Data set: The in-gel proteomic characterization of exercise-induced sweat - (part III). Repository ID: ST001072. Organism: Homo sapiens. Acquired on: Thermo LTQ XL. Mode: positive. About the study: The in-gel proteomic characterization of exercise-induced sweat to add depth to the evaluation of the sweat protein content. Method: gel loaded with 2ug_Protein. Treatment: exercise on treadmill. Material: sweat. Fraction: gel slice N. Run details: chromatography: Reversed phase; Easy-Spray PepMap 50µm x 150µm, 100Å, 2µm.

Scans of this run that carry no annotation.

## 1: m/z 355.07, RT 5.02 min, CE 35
INTENSE [>30%]: m/z 267.00
MODERATE [10-30%]: m/z 284.87
FAINT [<10%]: m/z 339.03, 336.79, 269.04

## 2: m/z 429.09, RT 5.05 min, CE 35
INTENSE [>30%]: m/z 341.06
FAINT [<10%]: m/z 410.89, 358.90, 319.04, 358.19, 334.81, 208.94, 314.83, 357.11

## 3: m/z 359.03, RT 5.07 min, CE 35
INTENSE [>30%]: m/z 341.01
MODERATE [10-30%]: m/z 270.07, 269.10
FAINT [<10%]: m/z 267.99, 326.88, 271.18, 358.90, 287.71, 286.76, 341.91

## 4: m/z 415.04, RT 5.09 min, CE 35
INTENSE [>30%]: m/z 326.96
MODERATE [10-30%]: m/z 396.84
FAINT [<10%]: m/z 344.96, 399.05, 344.24, 394.97, 369.15

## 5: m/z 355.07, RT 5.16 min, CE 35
INTENSE [>30%]: m/z 267.05
MODERATE [10-30%]: m/z 285.01
FAINT [<10%]: m/z 336.91, 339.09, 268.98

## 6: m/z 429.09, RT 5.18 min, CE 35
INTENSE [>30%]: m/z 341.10
MODERATE [10-30%]: m/z 358.69
FAINT [<10%]: m/z 410.96, 319.05, 357.86, 209.04

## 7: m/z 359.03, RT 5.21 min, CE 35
INTENSE [>30%]: m/z 341.00
MODERATE [10-30%]: m/z 270.02, 269.00, 327.05
FAINT [<10%]: m/z 268.13, 271.15, 358.70, 287.95, 343.05, 341.87

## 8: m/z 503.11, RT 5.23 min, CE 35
INTENSE [>30%]: m/z 281.03
MODERATE [10-30%]: m/z 414.95, 484.87
FAINT [<10%]: m/z 298.72, 340.94, 221.15, 265.08, 502.78, 456.94, 298.04

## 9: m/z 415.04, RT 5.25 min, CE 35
INTENSE [>30%]: m/z 327.03
MODERATE [10-30%]: m/z 396.83, 344.65
FAINT [<10%]: m/z 399.20, 414.84, 368.94, 397.77

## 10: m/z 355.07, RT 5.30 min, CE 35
INTENSE [>30%]: m/z 267.02
MODERATE [10-30%]: m/z 284.96
FAINT [<10%]: m/z 339.14, 336.83, 269.12

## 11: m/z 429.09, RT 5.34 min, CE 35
INTENSE [>30%]: m/z 341.09
MODERATE [10-30%]: m/z 358.69
FAINT [<10%]: m/z 319.09, 410.85, 357.67, 209.04

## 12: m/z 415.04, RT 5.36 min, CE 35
INTENSE [>30%]: m/z 326.95
FAINT [<10%]: m/z 396.96, 345.06, 344.44, 399.12, 397.88, 378.97, 396.30

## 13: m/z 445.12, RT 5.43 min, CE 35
INTENSE [>30%]: m/z 429.00
MODERATE [10-30%]: m/z 341.11, 426.98
FAINT [<10%]: m/z 399.08, 408.78, 358.34, 400.76, 424.93, 444.82, 377.05

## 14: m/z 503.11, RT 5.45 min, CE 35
INTENSE [>30%]: m/z 281.07
MODERATE [10-30%]: m/z 415.15, 484.99
FAINT [<10%]: m/z 298.77, 340.95, 221.11, 466.90, 265.14, 484.36, 457.15

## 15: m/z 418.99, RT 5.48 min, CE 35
INTENSE [>30%]: m/z 400.96
MODERATE [10-30%]: m/z 403.14, 329.07, 330.08
FAINT [<10%]: m/z 347.83, 331.11, 400.13, 345.16, 419.00, 372.59

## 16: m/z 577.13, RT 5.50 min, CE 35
INTENSE [>30%]: m/z 281.04, 355.13, 221.14, 558.80, 489.15, 415.17
MODERATE [10-30%]: m/z 531.36, 267.08, 530.66, 540.69

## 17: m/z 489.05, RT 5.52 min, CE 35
INTENSE [>30%]: m/z 401.18
MODERATE [10-30%]: m/z 470.85
FAINT [<10%]: m/z 418.55, 453.15, 468.97, 489.03, 472.00, 417.55, 442.36, 403.08

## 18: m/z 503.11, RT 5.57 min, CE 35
INTENSE [>30%]: m/z 281.04
MODERATE [10-30%]: m/z 414.99, 341.11, 485.18
FAINT [<10%]: m/z 221.14, 298.89, 484.46, 265.08, 483.29, 298.07

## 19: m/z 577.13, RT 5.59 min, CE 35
INTENSE [>30%]: m/z 354.99, 559.07, 281.01, 415.12, 221.24
MODERATE [10-30%]: m/z 530.87, 267.02, 489.09, 558.26, 220.61

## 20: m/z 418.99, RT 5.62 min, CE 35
INTENSE [>30%]: m/z 400.98
MODERATE [10-30%]: m/z 403.17, 329.15, 330.01
FAINT [<10%]: m/z 330.98, 401.99, 418.76, 374.76, 372.94, 382.83

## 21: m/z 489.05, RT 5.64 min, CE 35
INTENSE [>30%]: m/z 401.01
MODERATE [10-30%]: m/z 470.78
FAINT [<10%]: m/z 442.90, 418.00, 452.97, 469.30, 450.95, 488.91, 471.87, 404.41

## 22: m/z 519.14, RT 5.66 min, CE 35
INTENSE [>30%]: m/z 281.13, 500.94, 502.79
MODERATE [10-30%]: m/z 472.96, 501.88, 498.84, 483.08, 503.42, 500.26
FAINT [<10%]: m/z 415.25

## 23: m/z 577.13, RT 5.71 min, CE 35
INTENSE [>30%]: m/z 355.14, 221.11, 559.03, 281.06, 488.95
MODERATE [10-30%]: m/z 415.16, 530.88, 265.00, 540.94, 560.07

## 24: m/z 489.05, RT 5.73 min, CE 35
INTENSE [>30%]: m/z 401.15
MODERATE [10-30%]: m/z 470.88
FAINT [<10%]: m/z 400.55, 418.64, 468.95, 471.92, 452.79, 442.57, 488.82, 417.34

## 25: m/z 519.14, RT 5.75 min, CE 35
INTENSE [>30%]: m/z 500.90, 281.17, 503.03
MODERATE [10-30%]: m/z 501.93, 472.49, 473.65, 483.01
FAINT [<10%]: m/z 474.85, 477.58, 519.10

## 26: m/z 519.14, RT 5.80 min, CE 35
INTENSE [>30%]: m/z 281.10, 501.17, 503.00
MODERATE [10-30%]: m/z 500.50, 482.95, 298.57, 519.18, 502.08
FAINT [<10%]: m/z 499.15, 450.74

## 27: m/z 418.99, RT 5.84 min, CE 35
INTENSE [>30%]: m/z 400.94
MODERATE [10-30%]: m/z 330.04, 403.07
FAINT [<10%]: m/z 329.09, 418.75, 331.01, 327.98, 383.25, 401.96, 344.99

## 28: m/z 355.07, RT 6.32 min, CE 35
INTENSE [>30%]: m/z 267.01
MODERATE [10-30%]: m/z 285.07
FAINT [<10%]: m/z 336.86, 339.17, 284.41, 269.12

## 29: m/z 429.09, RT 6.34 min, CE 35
INTENSE [>30%]: m/z 341.14
FAINT [<10%]: m/z 358.57, 319.00, 410.95, 357.88, 208.95

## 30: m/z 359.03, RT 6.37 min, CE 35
INTENSE [>30%]: m/z 341.00
MODERATE [10-30%]: m/z 270.06, 269.09
FAINT [<10%]: m/z 271.17, 358.81, 268.03, 327.11, 342.11, 288.00, 286.96

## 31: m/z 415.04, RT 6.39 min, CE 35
INTENSE [>30%]: m/z 326.99
MODERATE [10-30%]: m/z 344.79
FAINT [<10%]: m/z 396.88, 399.08, 414.92, 397.73, 368.85, 378.90

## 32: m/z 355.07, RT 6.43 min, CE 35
INTENSE [>30%]: m/z 267.05
MODERATE [10-30%]: m/z 285.03
FAINT [<10%]: m/z 339.18, 336.98, 284.42, 269.06

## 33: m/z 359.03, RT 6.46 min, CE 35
INTENSE [>30%]: m/z 341.05
MODERATE [10-30%]: m/z 270.06, 269.11
FAINT [<10%]: m/z 327.03, 271.15, 343.07, 287.15, 358.85, 287.99, 267.85

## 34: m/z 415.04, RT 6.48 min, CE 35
INTENSE [>30%]: m/z 326.98
MODERATE [10-30%]: m/z 344.70
FAINT [<10%]: m/z 396.99, 399.07, 396.37, 368.82, 414.97

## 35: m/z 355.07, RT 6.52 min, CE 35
INTENSE [>30%]: m/z 267.04
MODERATE [10-30%]: m/z 285.01
FAINT [<10%]: m/z 339.02, 336.82, 269.09

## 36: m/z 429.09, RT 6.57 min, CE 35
INTENSE [>30%]: m/z 341.16
FAINT [<10%]: m/z 358.63, 318.97, 410.87, 357.71, 209.07

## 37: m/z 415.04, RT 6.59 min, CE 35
INTENSE [>30%]: m/z 327.04
MODERATE [10-30%]: m/z 344.80
FAINT [<10%]: m/z 396.81, 399.18, 370.78, 395.84, 343.88

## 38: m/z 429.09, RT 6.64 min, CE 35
INTENSE [>30%]: m/z 341.02
FAINT [<10%]: m/z 358.74, 319.03, 410.83, 357.80, 208.97

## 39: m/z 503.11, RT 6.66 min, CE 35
INTENSE [>30%]: m/z 281.02
MODERATE [10-30%]: m/z 415.09
FAINT [<10%]: m/z 341.07, 221.20, 298.36, 299.06, 485.02, 265.06, 456.37, 466.99

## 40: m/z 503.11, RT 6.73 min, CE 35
INTENSE [>30%]: m/z 281.06
MODERATE [10-30%]: m/z 415.13
FAINT [<10%]: m/z 341.00, 298.92, 221.16, 264.92, 298.13, 484.95, 327.00, 249.00

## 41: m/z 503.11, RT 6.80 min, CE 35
INTENSE [>30%]: m/z 281.02
MODERATE [10-30%]: m/z 415.15, 341.09
FAINT [<10%]: m/z 298.64, 221.17, 265.00, 484.75, 297.56, 249.09

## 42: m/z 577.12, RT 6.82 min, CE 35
INTENSE [>30%]: m/z 355.13, 281.08, 221.17, 415.10
MODERATE [10-30%]: m/z 267.08, 489.11, 558.91, 285.09
FAINT [<10%]: m/z 463.93, 265.19

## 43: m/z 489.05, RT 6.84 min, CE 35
INTENSE [>30%]: m/z 401.16
FAINT [<10%]: m/z 400.52, 471.15, 417.72, 418.52, 470.33

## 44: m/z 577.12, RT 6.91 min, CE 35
INTENSE [>30%]: m/z 355.13, 221.16, 281.05, 415.11
MODERATE [10-30%]: m/z 265.16, 401.35, 489.05, 559.09, 249.09, 267.20

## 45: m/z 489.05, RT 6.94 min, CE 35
INTENSE [>30%]: m/z 401.03
FAINT [<10%]: m/z 470.50, 417.84, 471.38

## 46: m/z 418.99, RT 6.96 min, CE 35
INTENSE [>30%]: m/z 400.98
MODERATE [10-30%]: m/z 403.04, 329.98, 328.91
FAINT [<10%]: m/z 328.06, 331.12, 348.64, 383.27, 347.40, 346.56

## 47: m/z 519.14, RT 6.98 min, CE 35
INTENSE [>30%]: m/z 281.16, 503.22
MODERATE [10-30%]: m/z 502.60
FAINT [<10%]: m/z 519.15, 415.03, 298.87, 265.00, 500.64, 297.15, 474.04

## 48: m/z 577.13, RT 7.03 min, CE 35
INTENSE [>30%]: m/z 355.07, 415.02, 281.20, 221.01
MODERATE [10-30%]: m/z 489.21
FAINT [<10%]: m/z 265.11, 267.13, 284.86, 559.34, 401.15

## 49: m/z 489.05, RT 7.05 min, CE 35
INTENSE [>30%]: m/z 401.12
FAINT [<10%]: m/z 417.94, 418.62, 470.81, 471.63

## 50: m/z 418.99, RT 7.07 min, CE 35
INTENSE [>30%]: m/z 401.05, 403.11
MODERATE [10-30%]: m/z 329.96, 329.22
FAINT [<10%]: m/z 330.95, 347.54, 328.13, 387.24, 405.43, 345.09

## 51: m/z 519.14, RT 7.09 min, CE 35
INTENSE [>30%]: m/z 281.16, 503.09
FAINT [<10%]: m/z 235.23, 298.79, 446.11, 504.43, 389.10, 220.95, 500.27, 518.88

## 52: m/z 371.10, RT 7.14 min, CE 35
INTENSE [>30%]: m/z 355.06
FAINT [<10%]: m/z 282.10, 147.04, 259.18, 283.21, 128.97, 352.99, 240.98, 281.05, 258.51

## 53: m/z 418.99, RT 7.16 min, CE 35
INTENSE [>30%]: m/z 401.10, 402.93
MODERATE [10-30%]: m/z 329.97, 328.92, 400.42, 331.18
FAINT [<10%]: m/z 418.87, 327.92, 318.09, 347.35

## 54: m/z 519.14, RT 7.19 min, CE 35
INTENSE [>30%]: m/z 281.21, 503.03
MODERATE [10-30%]: m/z 500.99, 502.19, 298.77
FAINT [<10%]: m/z 280.47, 500.00, 518.85, 498.60, 483.56

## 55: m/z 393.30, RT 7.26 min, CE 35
INTENSE [>30%]: m/z 375.13, 281.16
MODERATE [10-30%]: m/z 349.06, 322.31, 347.17, 374.53, 357.38, 375.87
FAINT [<10%]: m/z 336.61, 372.86

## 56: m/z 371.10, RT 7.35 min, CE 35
INTENSE [>30%]: m/z 355.16
FAINT [<10%]: m/z 352.90, 282.09, 129.12, 147.10, 281.14, 283.13, 259.01, 327.18, 267.10

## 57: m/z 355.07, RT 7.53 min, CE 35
INTENSE [>30%]: m/z 267.01
MODERATE [10-30%]: m/z 284.87
FAINT [<10%]: m/z 339.11, 337.11, 269.01

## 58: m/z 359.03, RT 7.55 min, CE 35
INTENSE [>30%]: m/z 341.05
MODERATE [10-30%]: m/z 270.03, 269.01, 341.96
FAINT [<10%]: m/z 268.01, 271.05, 326.94, 279.11, 288.01, 359.19

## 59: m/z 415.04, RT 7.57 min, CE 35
INTENSE [>30%]: m/z 327.06
MODERATE [10-30%]: m/z 344.72, 396.93
FAINT [<10%]: m/z 321.02, 399.08, 301.05, 414.99

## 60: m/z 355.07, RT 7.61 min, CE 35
INTENSE [>30%]: m/z 266.99
MODERATE [10-30%]: m/z 285.07
FAINT [<10%]: m/z 339.16, 268.99, 284.36, 337.05

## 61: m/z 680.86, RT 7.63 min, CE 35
INTENSE [>30%]: m/z 586.93
FAINT [<10%]: m/z 663.02, 662.39, 493.04, 566.96, 565.89, 661.40, 659.90, 604.37, 337.05

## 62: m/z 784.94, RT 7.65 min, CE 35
INTENSE [>30%]: m/z 670.89, 765.86, 767.01, 691.03, 669.72, 690.14
MODERATE [10-30%]: m/z 767.89, 688.90, 708.77, 475.45

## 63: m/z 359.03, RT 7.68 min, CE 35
INTENSE [>30%]: m/z 340.99
MODERATE [10-30%]: m/z 270.01, 269.09, 270.97
FAINT [<10%]: m/z 327.08, 268.02, 265.02, 288.02, 344.59, 287.12

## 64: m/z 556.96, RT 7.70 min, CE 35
INTENSE [>30%]: m/z 539.90
MODERATE [10-30%]: m/z 539.22, 462.95
FAINT [<10%]: m/z 461.86, 538.17, 557.11, 443.13, 442.17, 522.96

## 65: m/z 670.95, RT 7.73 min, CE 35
INTENSE [>30%]: m/z 576.81, 652.94, 556.87
MODERATE [10-30%]: m/z 652.12, 575.23, 555.91, 634.17, 574.40, 539.91, 559.41

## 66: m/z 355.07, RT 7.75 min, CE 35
INTENSE [>30%]: m/z 267.05
MODERATE [10-30%]: m/z 285.00
FAINT [<10%]: m/z 339.19, 284.39, 269.02, 336.97

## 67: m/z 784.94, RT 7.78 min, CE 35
INTENSE [>30%]: m/z 670.89, 766.94, 690.93, 765.77, 669.91
MODERATE [10-30%]: m/z 767.99, 653.94, 689.73
FAINT [<10%]: m/z 757.85, 708.26

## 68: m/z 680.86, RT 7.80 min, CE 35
INTENSE [>30%]: m/z 586.97
FAINT [<10%]: m/z 662.98, 493.03, 604.72, 567.03, 565.92, 660.03, 337.06, 662.21, 584.98

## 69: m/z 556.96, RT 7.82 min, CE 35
INTENSE [>30%]: m/z 539.98
MODERATE [10-30%]: m/z 539.07
FAINT [<10%]: m/z 463.08, 442.98, 556.95, 538.17, 442.16, 461.92, 522.74, 479.57

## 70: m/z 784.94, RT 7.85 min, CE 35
INTENSE [>30%]: m/z 670.92, 690.91, 669.90, 766.05, 766.89
MODERATE [10-30%]: m/z 765.21, 767.60, 652.95, 557.36
FAINT [<10%]: m/z 727.05

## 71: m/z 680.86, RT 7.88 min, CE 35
INTENSE [>30%]: m/z 587.07
MODERATE [10-30%]: m/z 586.45
FAINT [<10%]: m/z 493.00, 663.05, 662.23, 566.93, 605.03, 336.92, 566.11, 660.00

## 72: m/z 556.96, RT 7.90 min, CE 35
INTENSE [>30%]: m/z 539.91
MODERATE [10-30%]: m/z 539.12
FAINT [<10%]: m/z 462.95, 557.29, 442.98, 462.00, 538.02, 522.90, 421.01, 441.80

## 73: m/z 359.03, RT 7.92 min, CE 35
INTENSE [>30%]: m/z 341.14
MODERATE [10-30%]: m/z 270.05, 269.03, 327.13
FAINT [<10%]: m/z 268.00, 270.89, 358.99, 343.01, 264.98, 287.11

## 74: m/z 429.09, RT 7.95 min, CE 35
INTENSE [>30%]: m/z 341.10
MODERATE [10-30%]: m/z 334.91, 358.65
FAINT [<10%]: m/z 319.03, 410.98, 352.88, 209.02, 357.67, 357.05

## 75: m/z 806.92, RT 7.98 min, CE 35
INTENSE [>30%]: m/z 788.79, 692.35, 713.00, 693.07, 712.38
MODERATE [10-30%]: m/z 789.68, 787.91, 708.00, 709.25, 806.76

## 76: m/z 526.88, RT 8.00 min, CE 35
INTENSE [>30%]: m/z 432.94
FAINT [<10%]: m/z 432.16, 508.56, 339.03, 509.27, 413.14, 449.30

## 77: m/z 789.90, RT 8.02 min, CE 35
INTENSE [>30%]: m/z 695.87, 694.98, 770.57, 675.08, 771.62, 676.11
MODERATE [10-30%]: m/z 772.48, 580.45, 563.32, 581.24

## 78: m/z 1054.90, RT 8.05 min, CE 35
INTENSE [>30%]: m/z 960.76, 978.81
MODERATE [10-30%]: m/z 940.11, 940.98, 828.53
FAINT [<10%]: m/z 919.05, 689.14, 969.55, 959.16, 794.41

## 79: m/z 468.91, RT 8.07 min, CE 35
INTENSE [>30%]: m/z 451.09, 375.07, 450.31, 426.79
MODERATE [10-30%]: m/z 468.79, 373.88
FAINT [<10%]: m/z 354.16, 427.92, 355.08, 383.00

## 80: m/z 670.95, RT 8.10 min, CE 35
INTENSE [>30%]: m/z 577.10, 556.87, 652.90, 652.06
MODERATE [10-30%]: m/z 594.69, 539.83, 576.05, 555.69, 575.14, 573.97

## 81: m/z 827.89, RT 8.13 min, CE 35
INTENSE [>30%]: m/z 715.00, 811.24, 812.07, 715.91, 697.84, 735.16, 733.74
MODERATE [10-30%]: m/z 736.09, 812.93, 732.70

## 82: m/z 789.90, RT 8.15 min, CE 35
INTENSE [>30%]: m/z 674.91, 695.97, 772.28, 773.09, 676.01, 770.62, 771.65, 694.88, 693.11, 416.29

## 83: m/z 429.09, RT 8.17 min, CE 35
INTENSE [>30%]: m/z 341.07
MODERATE [10-30%]: m/z 335.01, 358.56
FAINT [<10%]: m/z 318.89, 293.01, 411.03, 352.98, 315.10

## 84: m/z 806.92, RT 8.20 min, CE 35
INTENSE [>30%]: m/z 712.98, 788.84, 692.76, 712.36, 789.84, 787.18
MODERATE [10-30%]: m/z 691.67, 730.31, 618.91, 710.61

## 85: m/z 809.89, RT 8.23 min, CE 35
INTENSE [>30%]: m/z 792.79, 791.88, 716.91
MODERATE [10-30%]: m/z 809.95
FAINT [<10%]: m/z 696.95, 623.05, 793.81, 734.50, 774.73, 733.75

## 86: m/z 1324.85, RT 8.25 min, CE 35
INTENSE [>30%]: m/z 1092.09, 1152.63, 1229.99, 1230.82, 1094.39, 1095.88, 971.12, 1191.77, 1188.93
MODERATE [10-30%]: m/z 981.76

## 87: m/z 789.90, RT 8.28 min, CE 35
INTENSE [>30%]: m/z 694.75, 771.45, 695.86, 772.39, 674.89, 675.90, 770.60
MODERATE [10-30%]: m/z 752.64, 653.48, 601.38

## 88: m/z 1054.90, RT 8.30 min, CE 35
INTENSE [>30%]: m/z 960.64
MODERATE [10-30%]: m/z 921.88, 940.88, 829.25, 740.92, 919.10, 978.70, 794.90, 897.18
FAINT [<10%]: m/z 894.59

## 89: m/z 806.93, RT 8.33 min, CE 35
INTENSE [>30%]: m/z 712.84, 788.70, 693.11
MODERATE [10-30%]: m/z 674.95, 789.87, 770.95, 636.06, 730.74, 692.26
FAINT [<10%]: m/z 671.12

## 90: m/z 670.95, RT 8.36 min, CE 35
INTENSE [>30%]: m/z 576.84, 653.06, 557.04
MODERATE [10-30%]: m/z 556.17, 652.16, 594.85, 670.67
FAINT [<10%]: m/z 654.74, 539.96, 624.54

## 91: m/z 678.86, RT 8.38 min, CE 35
INTENSE [>30%]: m/z 586.86
FAINT [<10%]: m/z 663.06, 493.01, 604.94, 566.95, 566.07, 660.02, 662.25, 431.04, 584.77

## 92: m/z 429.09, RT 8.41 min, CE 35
INTENSE [>30%]: m/z 341.12
MODERATE [10-30%]: m/z 334.91, 358.46
FAINT [<10%]: m/z 293.10, 318.97, 315.07, 410.95, 352.96, 209.07

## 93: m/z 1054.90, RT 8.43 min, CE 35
INTENSE [>30%]: m/z 960.88, 978.82
MODERATE [10-30%]: m/z 940.52, 941.14, 735.30, 918.38
FAINT [<10%]: m/z 1036.96, 906.93, 896.95, 919.27

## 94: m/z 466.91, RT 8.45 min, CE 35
INTENSE [>30%]: m/z 450.97
MODERATE [10-30%]: m/z 427.00, 375.14
FAINT [<10%]: m/z 354.97, 374.39, 450.21, 444.69, 332.96, 428.05, 314.44

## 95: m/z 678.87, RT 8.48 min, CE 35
INTENSE [>30%]: m/z 586.99
MODERATE [10-30%]: m/z 662.84
FAINT [<10%]: m/z 492.97, 585.84, 604.84, 566.91, 660.03, 661.76, 565.93, 430.81

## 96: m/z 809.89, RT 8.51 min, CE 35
INTENSE [>30%]: m/z 792.84, 791.90, 717.00
FAINT [<10%]: m/z 696.93, 714.76, 733.84, 774.81, 734.70, 622.96, 695.82

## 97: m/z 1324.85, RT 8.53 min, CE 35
INTENSE [>30%]: m/z 1192.10, 1230.22, 1052.16
MODERATE [10-30%]: m/z 963.71

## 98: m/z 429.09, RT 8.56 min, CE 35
INTENSE [>30%]: m/z 340.97
MODERATE [10-30%]: m/z 334.97, 293.05
FAINT [<10%]: m/z 358.56, 319.01, 352.76, 411.09, 314.92, 357.55, 208.92

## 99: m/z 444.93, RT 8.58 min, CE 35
INTENSE [>30%]: m/z 430.11, 428.84
MODERATE [10-30%]: m/z 352.84, 431.23, 332.94, 342.12
FAINT [<10%]: m/z 349.25, 341.16, 351.30, 350.49

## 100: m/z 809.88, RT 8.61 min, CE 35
INTENSE [>30%]: m/z 792.79, 791.88, 716.98
FAINT [<10%]: m/z 716.35, 734.39, 793.86, 696.31, 697.05, 733.76, 622.90

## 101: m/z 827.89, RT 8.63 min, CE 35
INTENSE [>30%]: m/z 811.44, 714.21, 697.91, 715.09, 810.30, 735.07, 791.95, 734.06
MODERATE [10-30%]: m/z 828.06, 809.39

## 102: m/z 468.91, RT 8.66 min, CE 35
INTENSE [>30%]: m/z 451.00, 426.89
MODERATE [10-30%]: m/z 375.16, 450.29, 468.99, 355.05
FAINT [<10%]: m/z 374.13, 332.91, 392.23, 373.04

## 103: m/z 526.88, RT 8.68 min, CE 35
INTENSE [>30%]: m/z 432.83
FAINT [<10%]: m/z 508.99, 432.12, 413.09, 339.01, 507.97, 450.67

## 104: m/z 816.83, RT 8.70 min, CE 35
INTENSE [>30%]: m/z 723.01, 740.78
MODERATE [10-30%]: m/z 722.21, 702.29, 798.94, 740.16, 703.03, 680.99, 628.96
FAINT [<10%]: m/z 721.15

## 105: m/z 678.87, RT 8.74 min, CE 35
INTENSE [>30%]: m/z 586.91
MODERATE [10-30%]: m/z 662.94
FAINT [<10%]: m/z 492.89, 567.06, 604.31, 604.94, 659.99, 662.03, 566.02, 584.02

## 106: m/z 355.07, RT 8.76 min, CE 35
INTENSE [>30%]: m/z 267.03
MODERATE [10-30%]: m/z 284.94
FAINT [<10%]: m/z 339.06, 337.04, 269.08

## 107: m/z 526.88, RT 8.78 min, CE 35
INTENSE [>30%]: m/z 432.87
FAINT [<10%]: m/z 413.02, 509.15, 339.07, 508.32, 412.06

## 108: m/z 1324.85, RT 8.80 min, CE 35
INTENSE [>30%]: m/z 1210.88, 1230.33, 1192.13, 1065.09
MODERATE [10-30%]: m/z 1209.34, 1229.07, 1292.78, 1212.91, 1077.30

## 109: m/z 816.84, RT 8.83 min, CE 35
INTENSE [>30%]: m/z 722.97
MODERATE [10-30%]: m/z 740.83, 721.96, 702.95, 798.81, 740.16
FAINT [<10%]: m/z 702.18, 680.93, 701.33, 720.86

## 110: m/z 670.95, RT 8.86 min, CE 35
INTENSE [>30%]: m/z 652.90, 577.16, 576.45, 556.98, 556.21, 652.25, 540.05
MODERATE [10-30%]: m/z 493.00, 595.01, 538.67

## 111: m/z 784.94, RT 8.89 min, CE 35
INTENSE [>30%]: m/z 670.16, 691.08, 671.00, 767.09, 690.45
MODERATE [10-30%]: m/z 766.12, 784.93, 649.13, 689.23, 708.71

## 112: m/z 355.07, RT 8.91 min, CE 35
INTENSE [>30%]: m/z 267.01
MODERATE [10-30%]: m/z 284.96
FAINT [<10%]: m/z 339.08, 269.06, 337.16

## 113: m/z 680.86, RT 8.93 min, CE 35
INTENSE [>30%]: m/z 586.92
FAINT [<10%]: m/z 662.96, 493.02, 604.60, 566.97, 659.95, 661.99, 566.19, 431.14, 644.70

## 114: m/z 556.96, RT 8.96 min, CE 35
INTENSE [>30%]: m/z 539.91
MODERATE [10-30%]: m/z 538.79
FAINT [<10%]: m/z 462.97, 443.08, 462.23, 556.82, 442.23, 460.73, 481.07

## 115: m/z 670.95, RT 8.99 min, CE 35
INTENSE [>30%]: m/z 652.77, 577.08, 556.81
MODERATE [10-30%]: m/z 575.89, 670.58, 650.36, 534.67
FAINT [<10%]: m/z 594.57, 651.34, 671.26

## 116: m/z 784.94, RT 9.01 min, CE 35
INTENSE [>30%]: m/z 766.86, 765.82, 690.72, 671.04, 669.99
MODERATE [10-30%]: m/z 648.87, 708.69, 687.50, 688.84, 618.85

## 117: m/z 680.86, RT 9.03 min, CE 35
INTENSE [>30%]: m/z 586.94
MODERATE [10-30%]: m/z 662.88
FAINT [<10%]: m/z 492.87, 604.90, 660.01, 567.14, 337.01, 566.43, 603.98, 661.77

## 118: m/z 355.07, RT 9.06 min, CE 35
INTENSE [>30%]: m/z 267.06
MODERATE [10-30%]: m/z 284.90
FAINT [<10%]: m/z 339.14, 337.05, 269.07
